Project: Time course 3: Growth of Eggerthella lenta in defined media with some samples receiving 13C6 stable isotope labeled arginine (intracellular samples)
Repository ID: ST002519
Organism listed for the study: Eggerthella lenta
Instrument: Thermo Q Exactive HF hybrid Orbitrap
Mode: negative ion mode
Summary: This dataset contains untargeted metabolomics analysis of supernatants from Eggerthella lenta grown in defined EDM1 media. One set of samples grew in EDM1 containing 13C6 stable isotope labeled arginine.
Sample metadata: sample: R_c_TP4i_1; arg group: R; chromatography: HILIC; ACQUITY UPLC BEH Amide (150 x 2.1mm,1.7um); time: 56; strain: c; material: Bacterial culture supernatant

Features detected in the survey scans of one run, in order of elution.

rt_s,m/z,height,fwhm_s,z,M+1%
185,132.016,4.7e4,5,-,-
185,91.019,4.6e4,10,-,-
185,231.995,1.7e4,8,-,-
185,100.926,1.3e4,14,-,-
185,200.859,1.2e4,9,-,-
189,209.834,1.5e4,132,-,-
189,112.990,1.5e4,13,-,-
189,181.014,1.1e4,9,-,-
190,112.981,1.5e4,17,-,-
190,118.927,1.2e4,8,-,-
190,213.879,9.8e3,7,-,-
190,191.056,2.4e4,6,-,-
190,212.021,1.6e4,10,-,-
190,190.882,1.6e4,10,-,-
190,300.920,1.1e4,10,-,-
191,190.979,1.9e4,12,-,-
192,301.826,1.2e4,11,-,-
193,102.957,1.4e4,51,-,-
193,257.857,1.3e4,39,-,-
193,226.824,1.1e4,23,-,-
194,133.012,4.8e4,4,-,-
194,207.837,4.0e4,116,-,-
194,132.016,2.7e4,8,-,-
194,153.869,1.2e4,34,-,-
194,214.824,1.2e4,19,-,-
194,212.087,1.1e4,11,-,-
194,155.866,1.1e4,10,-,-
194,391.871,1.0e4,28,-,-
194,118.927,1.6e4,7,-,-
194,112.990,1.6e4,7,-,-
195,113.008,3.2e4,12,-,-
195,119.908,2.1e4,11,-,-
195,146.972,1.9e4,25,-,-
195,146.941,1.7e4,4,-,-
196,91.009,1.7e4,11,-,-
196,118.005,1.0e4,33,-,-
196,178.904,1.0e4,8,-,-
197,241.914,1.1e4,6,-,-
197,90.987,4.6e4,9,-,-
197,231.866,1.7e4,34,-,-
197,214.821,1.2e4,14,-,-
198,61.979,4.5e4,9,-,-
198,112.964,3.4e4,14,-,-
198,100.953,1.4e4,3,-,-
198,218.104,9.9e3,5,-,-
199,469.782,9.8e3,35,-,-
200,259.931,4.4e4,7,-,-
200,249.922,2.5e4,52,-,-
200,163.058,2.0e4,8,-,-
200,231.994,1.8e4,10,-,-
200,379.914,1.7e4,7,-,-
200,295.908,1.4e4,7,-,-
200,321.873,1.3e4,24,-,-
200,248.887,1.2e4,61,-,-
200,122.025,1.1e4,25,-,-
200,187.929,1.0e4,17,-,-
200,220.083,9.9e3,6,-,-
200,260.916,9.8e3,35,-,-
201,198.062,9.6e4,7,-,-
201,233.983,8.5e4,6,-,-
201,98.949,5.3e4,151,-,-
201,223.955,3.7e4,6,-,-
201,113.007,3.5e4,8,-,-
201,250.974,2.6e4,5,-,-
201,342.122,2.0e4,4,-,-
201,138.907,2.0e4,34,-,-
201,408.824,1.7e4,31,-,-
201,297.905,1.5e4,7,-,-
201,326.904,1.4e4,25,-,-
201,190.918,1.3e4,9,-,-
201,229.989,1.3e4,7,-,-
201,217.989,1.2e4,6,-,-
202,249.059,7.3e4,7,-,-
202,261.928,2.4e4,7,-,-
202,231.997,2.0e4,20,-,-
202,302.036,1.2e4,4,-,-
203,84.009,3.5e4,19,-,-
203,161.063,2.7e4,7,-,-
203,212.130,2.1e4,5,-,-
203,137.941,2.0e4,38,-,-
203,112.981,1.7e4,16,-,-
203,380.922,1.5e4,7,-,-
203,301.971,1.2e4,6,-,-
203,189.940,9.9e3,30,-,-
203,129.976,4.3e4,81,-,-
203,326.037,2.4e4,126,-,-
203,245.103,2.3e4,8,-,-
203,92.920,1.4e4,32,-,-
203,187.814,1.2e4,66,-,-
203,206.155,1.1e4,38,-,-
203,383.848,1.0e4,11,-,-
203,143.952,9.9e3,41,-,-
204,212.064,1.6e4,62,-,-
204,231.918,1.5e4,61,-,-
204,146.932,1.2e4,8,-,-
204,365.850,1.2e4,23,-,-
204,100.926,1.2e4,58,-,-
204,404.847,9.8e3,13,-,-
205,135.011,9.6e4,3,-,-
205,140.986,5.1e4,3,-,-
205,190.976,2.3e4,11,-,-
205,212.133,2.2e4,20,-,-
205,173.046,2.1e4,13,-,-
205,231.871,1.8e4,15,-,-
205,121.944,1.2e4,30,-,-
205,214.081,1.2e4,31,-,-
205,207.051,1.1e4,15,-,-
205,145.927,1.1e4,17,-,-
205,234.934,9.9e3,8,-,-
206,261.893,4.7e4,66,-,-
206,263.890,3.2e4,57,-,-
206,133.051,3.0e4,11,-,-
206,93.046,2.6e4,8,-,-
206,204.018,1.1e4,8,-,-
206,212.021,1.8e4,6,-,-
209,212.129,1.4e4,8,-,-
209,89.926,1.2e4,20,-,-
209,241.914,1.2e4,4,-,-
209,122.976,1.1e4,18,-,-
210,206.922,1.1e4,53,-,-
211,153.869,1.6e4,31,-,-
212,212.135,1.6e4,11,-,-
212,101.981,1.1e4,58,-,-
212,202.109,2.4e4,7,-,-
212,212.020,2.0e4,12,-,-
212,118.927,1.8e4,26,-,-
212,118.005,1.2e4,11,-,-
212,214.823,1.2e4,8,-,-
212,242.888,1.1e4,17,-,-
213,190.881,1.9e4,12,-,-
214,300.920,1.2e4,20,-,-
214,102.932,1.2e4,58,-,-
215,89.025,1.1e5,31,-,-
215,135.011,9.1e4,6,-,-
215,221.843,3.9e4,94,-,-
215,100.946,1.8e4,118,-,-
215,214.940,1.3e4,12,-,-
215,232.859,1.3e4,42,-,-
215,241.914,1.2e4,11,-,-
215,246.865,1.2e4,24,-,-
215,294.180,1.1e4,42,-,-
215,212.937,1.1e4,20,-,-
215,212.087,1.0e4,8,-,-
215,372.809,1.0e4,11,-,-
215,164.898,1.0e4,12,-,-
215,244.897,1.0e4,25,-,-
216,194.906,2.2e4,44,-,-
216,165.895,1.9e4,26,-,-
216,190.979,1.5e4,11,-,-
216,301.826,1.3e4,14,-,-
216,210.060,1.0e4,33,-,-
216,385.874,1.0e4,11,-,-
217,135.011,8.2e4,8,-,-
217,61.980,3.6e4,4,-,-
217,113.008,3.1e4,7,-,-
217,177.903,2.9e4,53,-,-
217,112.964,2.8e4,4,-,-
217,258.819,2.1e4,55,-,-
217,225.088,1.8e4,6,-,-
217,202.998,1.7e4,7,-,-
217,294.831,1.6e4,20,-,-
217,270.943,1.5e4,8,-,-
217,112.981,1.5e4,18,-,-
217,146.907,1.5e4,4,-,-
217,342.853,1.3e4,46,-,-
217,242.900,1.3e4,33,-,-
217,223.873,1.3e4,47,-,-
217,192.900,1.2e4,19,-,-
217,324.847,1.2e4,17,-,-
218,163.897,5.9e4,61,-,-
218,135.945,4.1e4,75,-,-
218,192.911,1.1e4,39,-,-
218,263.920,1.0e4,21,-,-
218,101.952,9.8e3,14,-,-
218,116.905,9.7e3,56,-,-
218,213.880,2.3e4,42,-,-
218,277.877,1.2e4,42,-,-
218,116.952,1.0e4,33,-,-
219,90.988,4.8e4,8,-,-
219,119.947,2.5e4,59,-,-
219,357.881,1.4e4,41,-,-
220,115.898,1.2e4,41,-,-
221,153.982,1.3e4,8,-,-
221,169.051,1.0e4,6,-,-
221,143.952,9.8e3,12,-,-
222,128.010,4.9e4,7,-,-
222,229.039,1.4e4,11,-,-
222,110.025,1.0e4,21,-,-
224,259.816,1.1e5,56,-,-
224,116.995,6.8e4,4,-,-
224,282.841,6.0e4,53,-,-
224,277.861,4.6e4,9,-,-
224,119.024,3.4e4,7,-,-
224,284.838,3.4e4,49,-,-
224,199.805,3.3e4,53,-,-
224,297.869,3.3e4,37,-,-
224,296.930,2.8e4,8,-,-
224,311.925,2.6e4,8,-,-
224,299.866,2.5e4,60,-,-
224,212.017,2.0e4,4,-,-
224,229.901,2.0e4,27,-,-
224,231.865,1.5e4,5,-,-
224,100.953,1.4e4,15,-,-
224,155.866,1.2e4,32,-,-
224,214.821,1.1e4,12,-,-
224,214.081,1.0e4,21,-,-
224,328.915,1.0e4,5,-,-
224,146.970,1.0e4,7,-,-
224,299.830,1.0e4,14,-,-
224,206.915,1.1e5,9,-,-
224,99.009,1.1e5,10,-,-
224,201.997,7.4e4,9,-,-
224,241.885,7.0e4,9,-,-
224,199.942,4.5e4,9,-,-
224,208.912,3.5e4,9,-,-
224,222.830,3.2e4,52,-,-
224,284.932,3.1e4,11,-,-
224,245.948,2.7e4,10,-,-
224,256.822,2.5e4,50,-,-
224,261.942,2.5e4,9,-,-
224,379.865,2.4e4,8,-,-
224,214.949,1.6e4,7,-,-
224,212.087,1.2e4,7,-,-
224,356.172,1.2e4,45,-,-
224,187.889,1.1e4,65,-,-
224,271.909,1.1e4,6,-,-
226,243.881,3.9e4,9,-,-
226,268.904,1.6e4,9,-,-
226,168.990,1.1e4,77,-,-
226,206.989,1.0e4,7,-,-
226,278.932,1.0e4,7,-,-
227,73.030,1.2e5,9,-,-
227,233.936,7.4e4,11,-,-
227,257.948,5.1e4,10,-,-
227,279.858,4.9e4,9,-,-
227,235.919,3.9e4,10,-,-
227,185.007,3.7e4,10,-,-
227,288.966,2.7e4,7,-,-
227,66.010,2.6e4,147,-,-
227,161.026,2.6e4,15,-,-
227,257.028,2.4e4,7,-,-
227,298.931,2.3e4,9,-,-
227,172.954,2.2e4,11,-,-
227,281.855,2.1e4,8,-,-
227,301.896,2.0e4,9,-,-
227,174.978,1.8e4,9,-,-
227,218.945,1.8e4,9,-,-
227,146.971,1.7e4,42,-,-
227,237.916,1.6e4,11,-,-
227,301.922,1.3e4,10,-,-
227,231.012,1.2e4,8,-,-
227,310.947,1.1e4,5,-,-
227,325.935,9.8e3,7,-,-
228,197.808,7.6e4,55,-,-
228,253.827,2.1e4,53,-,-
228,269.912,2.1e4,8,-,-
228,300.926,1.1e4,6,-,-
228,242.893,1.0e4,6,-,-
228,304.862,1.0e4,9,-,-
228,194.856,2.2e4,61,-,-
228,364.875,1.6e4,8,-,-
228,260.970,1.2e4,9,-,-
229,143.035,3.1e4,14,-,-
230,61.980,3.4e4,16,-,-
230,214.824,1.1e4,8,-,-
230,99.045,1.2e4,15,-,-
232,135.011,6.9e4,52,-,-
232,91.008,2.0e4,12,-,-
232,196.853,2.0e4,48,-,-
232,118.927,1.7e4,38,-,-
232,122.025,1.5e4,26,-,-
232,115.898,1.3e4,32,-,-
234,146.969,1.0e4,8,-,-
234,110.025,1.1e4,37,-,-
235,212.064,1.3e4,25,-,-
235,359.878,1.2e4,36,-,-
235,223.840,1.1e4,20,-,-
235,244.897,1.1e4,12,-,-
236,169.834,2.3e4,49,-,-
236,212.018,2.3e4,33,-,-
236,89.009,1.7e4,13,-,-
236,118.005,1.1e4,25,-,-
237,115.021,4.5e4,32,-,-
237,185.013,3.7e4,12,-,-
237,302.899,1.5e4,71,-,-
237,351.869,1.2e4,44,-,-
237,217.878,1.1e4,19,-,-
237,350.868,9.9e3,5,-,-
237,188.949,7.0e4,32,-,-
237,231.871,1.7e4,21,-,-
237,172.947,1.5e4,33,-,-
237,339.200,1.4e4,21,-,-
237,354.032,1.3e4,57,-,-
237,294.831,1.1e4,105,-,-
238,195.811,5.6e4,55,-,-
238,136.892,1.5e4,32,-,-
238,168.990,1.4e4,33,-,-
238,201.958,1.4e4,20,-,-
238,212.022,1.4e4,9,-,-
238,114.024,1.1e4,27,-,-
238,179.841,1.1e4,16,-,-
239,301.863,1.1e4,54,-,-
239,226.824,9.8e3,14,-,-
240,231.995,1.8e4,32,-,-
240,144.959,1.7e4,32,-,-
240,256.937,1.4e4,32,-,-
240,283.930,1.0e4,12,-,-
240,91.000,1.8e4,19,-,-
240,190.882,1.4e4,8,-,-
241,112.965,3.6e4,11,-,-
242,299.919,1.0e5,72,1,18
242,116.921,8.2e4,38,-,-
242,197.963,6.0e4,33,-,-
242,217.866,3.6e4,51,-,-
242,325.185,3.5e4,14,-,-
242,333.839,2.4e4,17,-,-
242,167.837,2.3e4,25,-,-
242,213.890,2.2e4,24,-,-
242,125.873,2.1e4,38,-,-
242,174.002,1.9e4,27,-,-
242,229.953,1.9e4,25,-,-
242,261.814,1.6e4,42,-,-
242,319.828,1.5e4,36,-,-
242,127.870,1.4e4,50,-,-
242,297.153,1.2e4,8,-,-
242,294.180,1.2e4,24,-,-
243,93.008,3.8e4,230,-,-
243,215.886,1.4e4,28,-,-
243,142.982,1.4e4,9,-,-
243,180.973,1.2e4,35,-,-
243,311.169,2.6e4,11,-,-
243,157.012,2.4e4,24,-,-
243,335.836,1.5e4,18,-,-
243,201.802,1.1e4,22,-,-
244,171.832,1.2e4,54,-,-
245,205.940,2.2e4,19,-,-
245,112.981,1.9e4,22,-,-
245,225.964,1.6e4,8,-,-
245,189.077,1.6e4,8,-,-
245,243.968,1.2e4,20,-,-
245,260.916,1.1e4,21,-,-
245,223.900,9.7e3,21,-,-
246,113.007,4.5e4,4,-,-
246,61.988,2.6e4,8,-,-
246,89.040,1.7e4,24,-,-
246,192.900,1.3e4,30,-,-
246,352.854,1.0e4,15,-,-
247,209.834,1.2e4,42,-,-
247,242.888,1.2e4,76,-,-
247,173.082,1.0e4,12,-,-
247,178.920,2.3e4,23,-,-
247,112.990,2.0e4,14,-,-
247,305.216,1.3e4,14,-,-
247,201.906,1.2e4,14,-,-
247,100.953,1.1e4,6,-,-
247,187.813,1.1e4,22,-,-
248,219.846,5.8e4,88,-,-
248,90.987,5.1e4,16,-,-
248,112.963,4.2e4,14,-,-
248,100.961,2.6e4,22,-,-
248,277.185,1.9e4,15,-,-
248,291.200,1.9e4,11,-,-
249,187.098,1.6e4,42,-,-
251,299.772,2.1e4,10,-,-
252,260.828,8.5e4,8,-,-
252,206.789,3.7e4,10,-,-
252,222.765,2.4e4,7,-,-
252,208.787,2.0e4,9,-,-
252,303.767,1.8e4,11,-,-
252,114.990,1.5e4,32,-,-
252,186.114,1.2e4,28,-,-
252,159.066,1.2e4,33,-,-
253,178.815,1.2e5,11,-,-
253,231.811,1.2e5,9,-,-
253,176.817,8.7e4,9,-,-
253,258.830,7.8e4,8,-,-
253,129.056,7.4e4,104,-,-
253,235.806,4.2e4,7,-,-
253,301.769,3.6e4,10,-,-
253,254.016,2.5e4,10,-,-
253,224.763,2.2e4,8,-,-
253,241.758,1.4e4,7,-,-
253,220.767,1.3e4,5,-,-
253,165.001,1.2e4,69,-,-
253,241.894,1.2e4,8,-,-
253,316.833,1.1e4,18,-,-
253,80.917,6.7e4,9,-,-
253,78.919,5.4e4,8,-,-
253,204.792,3.0e4,9,-,-
253,277.758,9.9e3,3,-,-
254,180.813,5.8e4,11,-,-
254,165.019,1.6e4,31,-,-
254,89.040,1.3e4,14,-,-
255,212.131,2.0e4,14,-,-
255,146.970,1.8e4,14,-,-
255,268.935,1.2e4,35,-,-
255,182.811,1.2e4,11,-,-
255,112.981,1.6e4,26,-,-
255,269.845,1.2e4,50,-,-
255,231.999,1.2e4,16,-,-
